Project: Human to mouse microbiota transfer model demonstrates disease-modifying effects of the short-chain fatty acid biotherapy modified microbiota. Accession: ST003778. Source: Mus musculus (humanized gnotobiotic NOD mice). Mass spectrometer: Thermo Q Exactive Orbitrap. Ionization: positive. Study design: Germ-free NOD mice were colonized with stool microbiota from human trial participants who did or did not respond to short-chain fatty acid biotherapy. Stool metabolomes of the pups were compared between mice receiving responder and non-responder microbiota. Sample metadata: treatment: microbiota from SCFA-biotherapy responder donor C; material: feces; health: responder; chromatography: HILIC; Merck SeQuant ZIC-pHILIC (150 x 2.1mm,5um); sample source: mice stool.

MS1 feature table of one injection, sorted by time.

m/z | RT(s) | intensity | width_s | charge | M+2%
271.1291 | 818 | 3.5e6 | 19 | - | -
326.1717 | 818 | 1.6e6 | 19 | - | -
378.1767 | 818 | 1.4e6 | 22 | - | -
353.1468 | 818 | 1.4e6 | 26 | - | -
384.2129 | 819 | 1.6e6 | 18 | - | -
162.6000 | 819 | 1.4e6 | 14 | - | -
145.1088 | 819 | 1.3e6 | 60 | - | -
248.1246 | 820 | 2.9e6 | 17 | - | -
141.0379 | 820 | 1.2e6 | 28 | - | -
335.1611 | 820 | 1.1e6 | 16 | - | -
344.1553 | 820 | 9.6e5 | 50 | - | -
164.0923 | 821 | 5.1e6 | 24 | - | -
360.0707 | 821 | 1.3e6 | 27 | - | -
150.0765 | 823 | 2.9e6 | 17 | - | -
252.0971 | 823 | 1.5e6 | 26 | - | -
341.1835 | 823 | 1.0e6 | 23 | - | -
307.0975 | 824 | 1.4e6 | 16 | - | -
184.0723 | 825 | 1.7e6 | 27 | - | -
276.1567 | 825 | 1.2e6 | 15 | - | -
226.1079 | 825 | 1.0e6 | 17 | - | -
288.1215 | 826 | 1.5e6 | 20 | - | -
169.0742 | 826 | 9.4e5 | 16 | - | -
348.0709 | 827 | 4.2e6 | 17 | 1 | -
132.0658 | 827 | 4.1e6 | 17 | - | -
218.1142 | 827 | 2.1e6 | 20 | - | -
122.0238 | 827 | 2.0e6 | 39 | - | -
345.1785 | 827 | 1.1e6 | 18 | - | -
147.0227 | 827 | 1.0e6 | 17 | - | -
274.1042 | 827 | 4.1e6 | 52 | - | -
112.0395 | 827 | 1.6e6 | 37 | - | -
112.0871 | 827 | 1.5e6 | 80 | - | -
294.1819 | 827 | 1.4e6 | 16 | - | -
145.0976 | 827 | 1.1e6 | 32 | - | -
332.1331 | 828 | 1.6e6 | 38 | - | -
135.0556 | 829 | 2.6e6 | 37 | - | -
398.2034 | 829 | 1.3e6 | 17 | - | -
314.1361 | 829 | 1.2e6 | 17 | - | -
260.0769 | 829 | 1.1e6 | 30 | - | -
418.2016 | 829 | 9.8e5 | 17 | - | -
187.1083 | 830 | 3.0e6 | 18 | - | -
231.1456 | 831 | 2.0e6 | 16 | - | -
305.0848 | 831 | 1.4e6 | 61 | - | -
227.1019 | 831 | 1.4e6 | 19 | - | -
326.1453 | 831 | 1.1e6 | 25 | - | -
383.1201 | 831 | 9.3e5 | 28 | - | -
242.1338 | 832 | 1.8e6 | 13 | - | -
132.1022 | 832 | 1.8e6 | 14 | - | -
121.0687 | 832 | 1.5e6 | 13 | - | -
351.2284 | 832 | 1.1e6 | 27 | - | -
306.1189 | 833 | 3.1e6 | 39 | - | -
227.1398 | 834 | 2.1e6 | 15 | - | -
329.1319 | 834 | 1.1e6 | 13 | - | -
274.1882 | 835 | 2.2e6 | 18 | - | -
206.1225 | 835 | 1.0e6 | 15 | - | -
316.1508 | 836 | 4.7e6 | 17 | 1 | -
148.0972 | 836 | 3.9e6 | 17 | - | -
294.1062 | 836 | 3.0e6 | 17 | - | -
173.0926 | 836 | 2.6e6 | 16 | - | -
283.1645 | 836 | 2.6e6 | 26 | - | -
205.0690 | 836 | 1.4e6 | 17 | - | -
403.1935 | 836 | 1.2e6 | 14 | - | -
309.1815 | 836 | 1.2e6 | 16 | - | -
286.1765 | 837 | 2.5e6 | 14 | - | -
178.1079 | 837 | 1.7e6 | 18 | - | -
191.1033 | 837 | 1.2e6 | 16 | - | -
277.1037 | 837 | 1.2e6 | 40 | - | -
262.1289 | 837 | 1.0e6 | 16 | - | -
244.1297 | 838 | 5.3e6 | 17 | 1 | -
324.1297 | 838 | 1.6e6 | 49 | - | -
257.1251 | 838 | 1.4e6 | 17 | - | -
220.1298 | 838 | 1.2e6 | 17 | - | -
434.2257 | 838 | 2.0e6 | 22 | - | -
229.0821 | 838 | 1.6e6 | 15 | - | -
359.1936 | 838 | 1.0e6 | 19 | - | -
226.0826 | 839 | 1.7e6 | 18 | - | -
323.1328 | 839 | 1.3e6 | 11 | - | -
312.1556 | 839 | 1.3e6 | 20 | - | -
226.1189 | 839 | 1.1e6 | 20 | - | -
313.1761 | 840 | 2.6e6 | 17 | - | -
300.1922 | 840 | 1.2e6 | 22 | - | -
240.1088 | 840 | 1.0e6 | 20 | - | -
373.1729 | 841 | 3.5e6 | 32 | - | -
162.1129 | 841 | 2.0e6 | 14 | - | -
278.0877 | 841 | 1.0e6 | 29 | - | -
192.0661 | 842 | 4.6e6 | 27 | 1 | -
393.1508 | 842 | 1.9e6 | 20 | 1 | -
188.1036 | 842 | 1.6e6 | 34 | - | -
90.0551 | 842 | 1.2e6 | 16 | - | -
399.1890 | 842 | 1.1e6 | 18 | - | -
271.1412 | 842 | 1.0e6 | 17 | - | -
208.6113 | 843 | 2.6e6 | 23 | - | -
278.0640 | 843 | 2.5e6 | 28 | - | -
308.1600 | 843 | 1.1e6 | 24 | - | -
261.1447 | 844 | 2.2e6 | 19 | - | -
217.6164 | 844 | 1.6e6 | 17 | - | -
390.2001 | 844 | 1.5e6 | 21 | - | -
340.1618 | 844 | 9.7e5 | 17 | - | -
204.0985 | 845 | 2.4e6 | 24 | - | -
246.1816 | 845 | 1.9e6 | 15 | - | -
292.1655 | 845 | 1.5e6 | 7 | - | -
227.0645 | 845 | 1.0e6 | 15 | - | -
127.1233 | 845 | 9.9e5 | 30 | - | -
369.1881 | 846 | 1.8e6 | 27 | - | -
387.1890 | 846 | 1.6e6 | 26 | - | -
319.1626 | 846 | 1.4e6 | 17 | - | -
382.1976 | 846 | 1.2e6 | 31 | - | -
314.1239 | 846 | 1.2e6 | 14 | - | -
347.1812 | 846 | 1.0e6 | 18 | - | -
238.0717 | 847 | 3.9e6 | 30 | - | -
234.0977 | 847 | 3.1e6 | 36 | - | -
178.0716 | 847 | 2.1e6 | 16 | - | -
284.1609 | 847 | 9.6e5 | 18 | - | -
214.1192 | 848 | 1.0e6 | 16 | - | -
209.0927 | 849 | 4.9e6 | 14 | - | -
233.0638 | 849 | 2.0e6 | 20 | - | -
353.1709 | 849 | 1.2e6 | 19 | - | -
254.0646 | 849 | 1.0e6 | 56 | - | -
296.1974 | 849 | 9.5e5 | 36 | - | -
276.1924 | 849 | 4.4e6 | 15 | - | -
250.1292 | 849 | 4.1e6 | 31 | - | -
246.1090 | 849 | 2.9e6 | 23 | - | -
329.2552 | 849 | 2.0e6 | 22 | - | -
294.1669 | 849 | 1.8e6 | 18 | - | -
215.0533 | 849 | 1.4e6 | 27 | - | -
254.1504 | 849 | 1.0e6 | 23 | - | -
258.1553 | 849 | 9.8e5 | 13 | - | -
382.1713 | 849 | 9.4e5 | 17 | - | -
238.0926 | 850 | 1.4e6 | 26 | - | -
474.1740 | 850 | 1.0e6 | 14 | - | -
245.0755 | 850 | 9.7e5 | 23 | - | -
313.1379 | 851 | 1.5e6 | 20 | - | -
223.0931 | 852 | 9.4e5 | 14 | - | -
263.1241 | 853 | 2.2e6 | 35 | - | -
406.2194 | 853 | 1.8e6 | 16 | - | -
232.0822 | 854 | 3.5e6 | 59 | - | -
219.1345 | 854 | 1.9e6 | 20 | - | -
426.1991 | 854 | 1.9e6 | 14 | - | -
241.1187 | 854 | 1.7e6 | 23 | - | -
198.0880 | 854 | 1.0e6 | 10 | - | -
210.0977 | 856 | 1.8e6 | 29 | - | -
148.0446 | 856 | 1.1e6 | 5 | - | -
174.0879 | 857 | 2.7e6 | 20 | - | -
154.0979 | 857 | 1.9e6 | 21 | - | -
343.1493 | 857 | 1.7e6 | 21 | - | -
341.1699 | 857 | 1.6e6 | 30 | - | -
273.1083 | 858 | 2.6e6 | 26 | - | -
394.2098 | 858 | 1.9e6 | 16 | - | -
285.1576 | 858 | 1.6e6 | 23 | - | -
198.0440 | 858 | 1.6e6 | 22 | - | -
148.0396 | 858 | 1.4e6 | 15 | - | -
384.2130 | 859 | 2.8e6 | 26 | - | -
220.0821 | 859 | 3.0e6 | 30 | - | -
190.1192 | 859 | 2.3e6 | 15 | - | -
386.1921 | 859 | 2.3e6 | 15 | - | -
321.1296 | 859 | 2.2e6 | 20 | - | -
278.1506 | 859 | 2.0e6 | 20 | - | -
403.1351 | 859 | 1.5e6 | 23 | - | -
148.0484 | 859 | 1.3e6 | 10 | - | -
430.1842 | 859 | 1.1e6 | 20 | - | -
308.1541 | 860 | 2.3e6 | 20 | - | -
202.0715 | 860 | 1.7e6 | 79 | - | -
423.2246 | 860 | 1.1e6 | 21 | - | -
88.0394 | 861 | 3.5e6 | 15 | - | -
311.1605 | 861 | 3.5e6 | 15 | 1 | -
359.1564 | 861 | 1.7e6 | 21 | - | -
325.1761 | 861 | 1.3e6 | 24 | - | -
327.1550 | 861 | 1.1e6 | 77 | - | -
365.1827 | 863 | 2.6e6 | 17 | - | -
295.1140 | 863 | 1.0e6 | 17 | - | -
415.1722 | 863 | 1.0e6 | 20 | - | -
466.2303 | 863 | 9.8e5 | 20 | - | -
247.1291 | 863 | 9.4e5 | 24 | - | -
256.0934 | 864 | 3.5e6 | 16 | - | -
208.0724 | 864 | 3.1e6 | 33 | - | -
332.1615 | 864 | 2.9e6 | 15 | - | -
279.1559 | 864 | 2.5e6 | 15 | - | -
302.1706 | 864 | 2.5e6 | 26 | - | -
300.1312 | 864 | 1.7e6 | 25 | - | -
287.1722 | 864 | 1.3e6 | 14 | - | -
371.1811 | 864 | 1.3e6 | 34 | - | -
370.1719 | 864 | 1.2e6 | 16 | - | -
398.2048 | 865 | 3.2e6 | 16 | - | -
352.1875 | 865 | 2.1e6 | 15 | - | -
259.0816 | 865 | 1.4e6 | 24 | - | -
277.1492 | 865 | 1.3e6 | 9 | - | -
236.1863 | 866 | 2.9e6 | 27 | - | -
333.1650 | 866 | 1.3e6 | 24 | - | -
172.0610 | 867 | 4.2e6 | 16 | 1 | -
329.1709 | 867 | 2.9e6 | 22 | - | -
431.1669 | 867 | 9.8e5 | 22 | - | -
255.0981 | 868 | 1.3e6 | 20 | - | -
148.0807 | 868 | 1.1e6 | 9 | - | -
218.0665 | 869 | 4.8e6 | 23 | - | -
222.1341 | 869 | 2.1e6 | 16 | - | -
360.1504 | 869 | 1.6e6 | 24 | - | -
337.2130 | 869 | 1.1e6 | 15 | - | -
324.1558 | 869 | 1.8e6 | 15 | - | -
178.0593 | 869 | 1.1e6 | 15 | - | -
313.1152 | 869 | 1.0e6 | 17 | - | -
125.0762 | 870 | 4.8e6 | 16 | - | -
